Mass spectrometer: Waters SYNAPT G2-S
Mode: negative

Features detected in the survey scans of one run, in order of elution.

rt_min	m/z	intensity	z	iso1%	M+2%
21.59	365.886	3.2e2	-	-	-
21.60	358.875	4.3e2	-	-	-
21.60	440.887	3.6e2	-	-	-
21.60	192.929	3.5e2	-	-	-
21.61	602.830	3.4e2	-	-	-
21.61	306.917	3.3e2	-	-	-
21.62	524.845	3.2e2	-	-	-
21.62	596.809	4.7e2	-	-	-
21.63	534.840	7.6e2	-	-	-
21.63	289.885	4.1e2	-	-	-
21.63	360.973	3.7e2	-	-	-
21.64	322.913	4.7e2	-	-	-
21.64	186.939	3.3e2	-	-	-
21.64	426.923	4.1e2	-	-	-
21.64	284.932	3.3e2	-	-	-
21.67	284.928	3.8e2	-	-	-
21.67	243.879	3.8e2	-	-	-
21.67	156.955	3.2e2	-	-	-
21.68	514.891	5.6e2	-	-	-
21.68	290.948	5.4e2	-	-	-
21.68	132.868	3.8e2	-	-	-
21.68	598.849	3.5e2	-	-	-
21.69	284.931	4.4e2	-	-	-
21.70	328.903	4.8e2	-	-	-
21.70	304.915	4.3e2	-	-	-
21.70	602.826	3.8e2	-	-	-
21.71	228.960	3.8e2	-	-	-
21.71	201.038	3.2e2	-	-	-
21.72	224.998	3.6e2	-	-	-
21.72	218.984	3.4e2	-	-	-
21.72	186.929	3.3e2	-	-	-
21.72	164.929	3.3e2	-	-	-
21.72	218.982	5.1e2	-	-	-
21.72	292.986	3.8e2	-	-	-
21.73	392.849	3.7e2	-	-	-
21.73	399.866	3.2e2	-	-	-
21.73	244.887	3.7e2	-	-	-
21.73	656.881	3.5e2	-	-	-
21.73	230.955	4.8e2	-	-	-
21.73	192.928	4.4e2	-	-	-
21.74	330.880	8.6e2	-	-	-
21.74	240.871	4.1e2	-	-	-
21.75	444.873	4.0e2	-	-	-
21.75	528.821	3.7e2	-	-	-
21.78	296.617	3.3e2	-	-	-
21.80	102.950	5.1e2	-	-	-
21.80	582.879	3.8e2	-	-	-
21.80	596.810	3.6e2	-	-	-
21.80	368.890	4.5e2	-	-	-
21.80	254.917	3.2e2	-	-	-
21.80	226.966	3.2e2	-	-	-
21.81	186.939	5.0e2	-	-	-
21.81	102.957	3.3e2	-	-	-
21.82	196.907	3.6e2	-	-	-
21.83	436.877	3.7e2	-	-	-
21.83	430.838	3.7e2	-	-	-
21.83	146.961	7.9e2	-	-	-
21.83	390.899	3.3e2	-	-	-
21.84	426.922	4.7e2	-	-	-
21.85	322.908	4.9e2	-	-	-
21.85	164.928	3.7e2	-	-	-
21.87	154.960	3.6e2	-	-	-
21.87	116.929	3.3e2	-	-	-
21.88	175.959	4.1e2	-	-	-
21.88	184.876	6.0e2	-	-	-
21.88	514.891	5.9e2	-	-	-
21.90	328.905	4.7e2	-	-	-
21.90	376.886	3.5e2	-	-	-
21.92	360.914	4.4e2	-	-	-
21.92	324.863	3.6e2	-	-	-
21.93	322.909	3.3e2	-	-	-
21.93	162.894	5.0e2	-	-	-
21.95	430.834	3.3e2	-	-	-
21.96	582.878	4.5e2	-	-	-
21.96	186.930	3.1e2	-	-	-
21.97	446.904	6.2e2	-	-	-
21.97	320.886	4.5e2	-	-	-
21.98	234.872	3.4e2	-	-	-
21.98	360.973	3.2e2	-	-	-
22.01	304.912	7.2e2	-	-	-
22.01	602.826	4.0e2	-	-	-
22.02	498.826	3.4e2	-	-	-
22.02	134.866	5.2e2	-	-	-
22.03	156.895	3.4e2	-	-	-
22.04	210.950	4.8e2	-	-	-
22.04	400.863	4.9e2	-	-	-
22.05	322.908	4.0e2	-	-	-
22.05	256.954	3.2e2	-	-	-
22.06	320.886	4.1e2	-	-	-
22.06	206.974	3.7e2	-	-	-
22.06	226.911	3.3e2	-	-	-
22.06	196.920	4.3e2	-	-	-
22.06	186.930	3.6e2	-	-	-
22.06	392.851	3.5e2	-	-	-
22.07	260.917	3.6e2	-	-	-
22.07	656.881	3.6e2	-	-	-
22.08	360.974	3.2e2	-	-	-
22.08	284.931	3.8e2	-	-	-
22.08	192.929	3.5e2	-	-	-
22.09	218.983	4.1e2	-	-	-
22.10	102.957	5.0e2	-	-	-
22.10	248.909	4.9e2	-	-	-
22.10	244.888	3.3e2	-	-	-
22.12	396.889	5.1e2	-	-	-
22.12	360.912	4.6e2	-	-	-
22.13	332.876	4.3e2	-	-	-
22.14	290.948	4.8e2	-	-	-
22.14	178.978	5.5e2	-	-	-
22.14	306.918	5.1e2	-	-	-
22.15	254.918	4.6e2	-	-	-
22.16	157.012	4.9e2	-	-	-
22.16	462.875	4.1e2	-	-	-
22.17	446.904	6.2e2	-	-	-
22.18	216.944	4.0e2	-	-	-
22.18	426.925	3.2e2	-	-	-
22.18	159.894	3.2e2	-	-	-
22.18	376.884	3.8e2	-	-	-
22.19	254.916	3.8e2	-	-	-
22.19	186.929	3.8e2	-	-	-
22.19	164.928	3.6e2	-	-	-
22.19	218.982	5.4e2	-	-	-
22.19	328.903	5.0e2	-	-	-
22.19	284.931	3.9e2	-	-	-
22.20	360.976	3.9e2	-	-	-
22.20	182.954	3.8e2	-	-	-
22.20	358.874	5.1e2	-	-	-
22.23	102.949	5.5e2	-	-	-
22.25	238.931	4.3e2	-	-	-
22.26	116.928	4.7e2	-	-	-
22.26	226.876	3.2e2	-	-	-
22.26	528.824	3.3e2	-	-	-
22.26	186.939	5.7e2	-	-	-
22.27	234.871	3.3e2	-	-	-
22.27	164.895	3.3e2	-	-	-
22.27	444.872	3.9e2	-	-	-
22.28	239.902	4.6e2	-	-	-
22.28	243.879	3.4e2	-	-	-
22.28	340.836	3.3e2	-	-	-
22.29	300.904	4.0e2	-	-	-
22.30	178.978	6.4e2	-	-	-
22.30	290.950	4.1e2	-	-	-
22.31	116.928	5.9e2	-	-	-
22.31	352.919	4.5e2	-	-	-
22.31	602.828	5.7e2	-	-	-
22.32	322.911	5.8e2	-	-	-
22.32	582.879	3.4e2	-	-	-
22.32	670.815	3.2e2	-	-	-
22.33	89.024	3.3e2	-	-	-
22.33	132.868	3.9e2	-	-	-
22.33	462.877	3.4e2	-	-	-
22.34	320.885	4.8e2	-	-	-
22.35	426.922	4.7e2	-	-	-
22.35	360.915	3.3e2	-	-	-
22.35	254.915	3.2e2	-	-	-
22.36	146.961	7.5e2	-	-	-
22.36	134.866	5.2e2	-	-	-
22.36	368.890	4.8e2	-	-	-
22.36	238.931	3.7e2	-	-	-
22.36	254.926	7.5e2	-	-	-
22.37	466.853	6.5e2	-	-	-
22.37	196.921	3.6e2	-	-	-
22.37	598.852	3.5e2	-	-	-
22.38	430.837	4.0e2	-	-	-
22.38	376.884	4.0e2	-	-	-
22.38	498.825	3.9e2	-	-	-
22.38	178.978	4.3e2	-	-	-
22.38	360.975	4.5e2	-	-	-
22.38	320.889	4.0e2	-	-	-
22.38	238.870	3.4e2	-	-	-
22.40	154.960	3.4e2	-	-	-
22.40	588.895	8.2e2	-	-	-
22.40	164.928	3.7e2	-	-	-
22.42	184.950	5.5e2	-	-	-
22.42	186.939	4.5e2	-	-	-
22.42	339.866	4.1e2	-	-	-
22.42	460.835	3.7e2	-	-	-
22.42	656.882	3.2e2	-	-	-
22.43	602.828	3.9e2	-	-	-
22.46	146.939	8.4e2	-	-	-
22.46	218.983	5.3e2	-	-	-
22.47	289.884	3.7e2	-	-	-
22.47	228.960	3.1e2	-	-	-
22.48	396.893	3.1e2	-	-	-
22.49	324.923	3.7e2	-	-	-
22.50	256.955	3.1e2	-	-	-
22.51	462.872	3.1e2	-	-	-
22.51	238.931	3.7e2	-	-	-
22.51	446.906	5.3e2	-	-	-
22.52	320.887	3.9e2	-	-	-
22.52	89.024	3.2e2	-	-	-
22.53	352.919	5.0e2	-	-	-
22.53	339.866	3.2e2	-	-	-
22.53	360.914	3.7e2	-	-	-
22.54	588.897	6.4e2	-	-	-
22.54	322.912	5.5e2	-	-	-
22.54	164.927	3.8e2	-	-	-
22.55	240.871	4.1e2	-	-	-
22.55	188.949	3.8e2	-	-	-
22.56	514.891	5.4e2	-	-	-
22.56	192.929	3.8e2	-	-	-
22.56	148.900	6.0e2	-	-	-
22.56	530.863	4.0e2	-	-	-
22.58	582.879	5.3e2	-	-	-
22.59	656.886	4.5e2	-	-	-
22.59	420.903	3.5e2	-	-	-
22.59	598.851	3.2e2	-	-	-
22.59	465.851	3.2e2	-	-	-
22.60	182.955	4.9e2	-	-	-
22.60	184.877	4.8e2	-	-	-
22.60	157.012	4.7e2	-	-	-
22.60	602.825	3.6e2	-	-	-
22.60	238.871	3.2e2	-	-	-
22.60	272.882	4.4e2	-	-	-
22.62	248.909	4.0e2	-	-	-
22.63	330.880	7.3e2	-	-	-
22.63	460.836	3.9e2	-	-	-
22.63	426.924	4.4e2	-	-	-
22.63	240.870	3.2e2	-	-	-
22.64	304.912	8.0e2	-	-	-
22.64	322.912	6.4e2	-	-	-
22.64	178.978	4.2e2	-	-	-
22.65	514.893	6.7e2	-	-	-
22.65	358.874	5.4e2	-	-	-
22.65	444.874	3.7e2	-	-	-
22.65	320.885	4.4e2	-	-	-
22.68	400.863	3.9e2	-	-	-
22.69	192.928	4.0e2	-	-	-
22.72	164.928	4.4e2	-	-	-
22.72	186.929	3.2e2	-	-	-
22.72	446.904	6.4e2	-	-	-
22.73	328.903	5.0e2	-	-	-
22.74	248.908	4.1e2	-	-	-
22.74	206.971	3.3e2	-	-	-
22.74	239.903	5.5e2	-	-	-
22.74	392.849	4.3e2	-	-	-
22.74	230.955	3.4e2	-	-	-
22.75	358.873	6.1e2	1	22	-
22.75	322.900	3.2e2	-	-	-
22.76	396.888	4.4e2	-	-	-
22.77	300.903	4.2e2	-	-	-
22.78	322.908	7.0e2	-	-	-
22.78	322.913	4.8e2	-	-	-
22.79	400.864	3.3e2	-	-	-
22.79	330.879	7.6e2	-	-	-
22.79	243.879	3.8e2	-	-	-
22.80	292.987	3.8e2	-	-	-
22.81	102.949	5.2e2	-	-	-
22.81	582.878	4.7e2	-	-	-
22.81	240.870	3.7e2	-	-	-
22.81	446.907	3.8e2	-	-	-
22.81	462.876	3.3e2	-	-	-
22.81	228.892	3.2e2	-	-	-
22.81	444.870	3.1e2	-	-	-
22.82	290.948	5.8e2	-	-	-
22.82	358.874	4.6e2	-	-	-
22.82	196.920	4.4e2	-	-	-
22.82	162.893	4.6e2	-	-	-
22.82	602.827	4.1e2	-	-	-
22.82	244.889	3.5e2	-	-	-
22.83	332.879	4.9e2	-	-	-
22.83	156.895	3.2e2	-	-	-
22.83	157.012	4.7e2	-	-	-
22.83	184.877	4.7e2	-	-	-
22.83	368.889	4.4e2	-	-	-
22.83	272.884	4.4e2	-	-	-
22.84	195.911	3.7e2	-	-	-
22.84	218.983	4.7e2	-	-	-
22.85	284.931	3.6e2	-	-	-
22.85	528.829	4.6e2	-	-	-
22.85	290.950	3.3e2	-	-	-
22.87	243.879	3.5e2	-	-	-
22.90	426.923	4.9e2	-	-	-
22.91	222.961	3.2e2	-	-	-
22.91	154.960	3.5e2	-	-	-
22.92	352.918	4.5e2	-	-	-
22.92	272.882	4.4e2	-	-	-
22.92	186.929	3.1e2	-	-	-
22.94	306.918	4.0e2	-	-	-
22.94	430.837	3.4e2	-	-	-
22.95	360.914	3.2e2	-	-	-
22.95	102.949	5.9e2	-	-	-
22.95	328.902	4.8e2	-	-	-
22.95	292.986	4.4e2	-	-	-
22.95	339.867	3.3e2	-	-	-
22.95	243.946	3.2e2	-	-	-
22.97	195.912	4.0e2	-	-	-
22.97	230.955	3.9e2	-	-	-
22.97	196.921	4.4e2	-	-	-
22.99	161.894	3.4e2	-	-	-
22.99	400.865	3.9e2	-	-	-
22.99	102.957	3.3e2	-	-	-
23.01	460.837	3.9e2	-	-	-
23.02	254.916	4.9e2	-	-	-
23.03	132.868	3.9e2	-	-	-
23.03	400.867	3.6e2	-	-	-
23.04	322.911	5.8e2	-	-	-
23.04	186.930	4.5e2	-	-	-
23.04	462.876	3.4e2	-	-	-
23.04	392.850	4.2e2	-	-	-
23.05	320.886	4.5e2	-	-	-
23.05	248.909	4.2e2	-	-	-
23.06	396.889	3.9e2	-	-	-
23.06	157.012	5.2e2	-	-	-
23.06	582.873	3.2e2	-	-	-
23.08	450.882	3.2e2	-	-	-
23.08	148.899	5.1e2	-	-	-
23.08	358.875	4.5e2	-	-	-
23.08	240.870	3.5e2	-	-	-
23.09	289.885	5.1e2	-	-	-
23.09	400.866	3.8e2	-	-	-
23.09	134.988	3.6e2	-	-	-
23.13	466.855	5.7e2	-	-	-
23.13	328.903	4.7e2	-	-	-
23.13	324.862	3.7e2	-	-	-
23.13	670.814	3.7e2	-	-	-
23.15	330.878	8.6e2	1	14	-
23.15	234.870	3.3e2	-	-	-
23.15	300.903	3.7e2	-	-	-
23.15	602.830	3.3e2	-	-	-
23.15	244.888	3.2e2	-	-	-
23.16	656.881	3.5e2	-	-	-
23.16	248.908	3.6e2	-	-	-
23.17	596.812	3.8e2	-	-	-
23.17	158.978	3.2e2	-	-	-
23.18	582.879	4.5e2	-	-	-
23.18	460.839	3.4e2	-	-	-
23.18	426.924	4.0e2	-	-	-
23.18	396.889	3.6e2	-	-	-
23.18	272.882	4.6e2	-	-	-
23.18	248.910	3.5e2	-	-	-
23.19	182.955	4.9e2	-	-	-
23.19	196.921	3.4e2	-	-	-
23.19	368.891	4.4e2	-	-	-
23.19	462.877	4.1e2	-	-	-
23.20	162.894	4.1e2	-	-	-
23.20	186.929	3.2e2	-	-	-
23.23	228.959	3.3e2	-	-	-
23.24	164.928	4.0e2	-	-	-
23.24	430.839	3.7e2	-	-	-
23.25	396.890	3.8e2	-	-	-
23.25	306.920	3.5e2	-	-	-
23.26	196.921	4.0e2	-	-	-
23.26	102.949	6.9e2	-	-	-
23.26	290.948	4.7e2	-	-	-
23.27	324.923	3.4e2	-	-	-
23.28	534.840	7.4e2	-	-	-
23.28	249.964	3.6e2	-	-	-
23.28	466.854	6.3e2	-	-	-
23.28	239.903	4.6e2	-	-	-
23.28	116.929	4.4e2	-	-	-
23.28	656.882	3.5e2	-	-	-
23.30	284.930	4.1e2	-	-	-
23.30	376.884	3.2e2	-	-	-
23.31	306.917	3.3e2	-	-	-
23.31	322.912	6.5e2	-	-	-
23.31	328.903	6.3e2	-	-	-
23.31	332.879	3.9e2	-	-	-
23.34	358.936	3.6e2	-	-	-
23.35	436.877	4.2e2	-	-	-
23.35	162.893	4.0e2	-	-	-
23.35	272.884	3.3e2	-	-	-
23.35	456.864	3.2e2	-	-	-
23.36	358.875	4.5e2	-	-	-
23.36	420.910	3.6e2	-	-	-
23.36	89.024	4.6e2	-	-	-
23.39	488.894	3.3e2	-	-	-
23.41	304.913	5.1e2	-	-	-
23.43	178.978	4.4e2	-	-	-
23.43	352.918	4.3e2	-	-	-
23.43	159.893	3.3e2	-	-	-
23.44	148.900	4.4e2	-	-	-
23.44	460.837	3.5e2	-	-	-
23.44	157.012	6.2e2	-	-	-
23.45	102.971	3.2e2	-	-	-
23.46	186.938	4.4e2	-	-	-
23.46	192.929	3.8e2	-	-	-
23.46	206.972	3.7e2	-	-	-
23.47	528.824	4.2e2	-	-	-
23.47	164.928	4.0e2	-	-	-
23.47	292.986	3.9e2	-	-	-
23.47	158.980	3.6e2	-	-	-
23.48	396.890	4.2e2	-	-	-
23.48	184.950	4.1e2	-	-	-
23.48	239.901	3.7e2	-	-	-
23.48	320.889	3.4e2	-	-	-
23.48	240.870	3.4e2	-	-	-
23.48	195.910	3.3e2	-	-	-
23.49	518.867	5.1e2	-	-	-
23.50	444.871	3.5e2	-	-	-
23.50	514.890	6.7e2	-	-	-
23.50	238.931	5.1e2	-	-	-
23.50	360.973	3.5e2	-	-	-
23.50	134.989	3.4e2	-	-	-
23.50	182.955	3.6e2	-	-	-
23.51	462.875	4.1e2	-	-	-
23.52	392.850	3.7e2	-	-	-
23.53	290.948	5.3e2	-	-	-
23.56	656.881	3.2e2	-	-	-
23.57	396.890	4.5e2	-	-	-
23.57	116.929	3.9e2	-	-	-
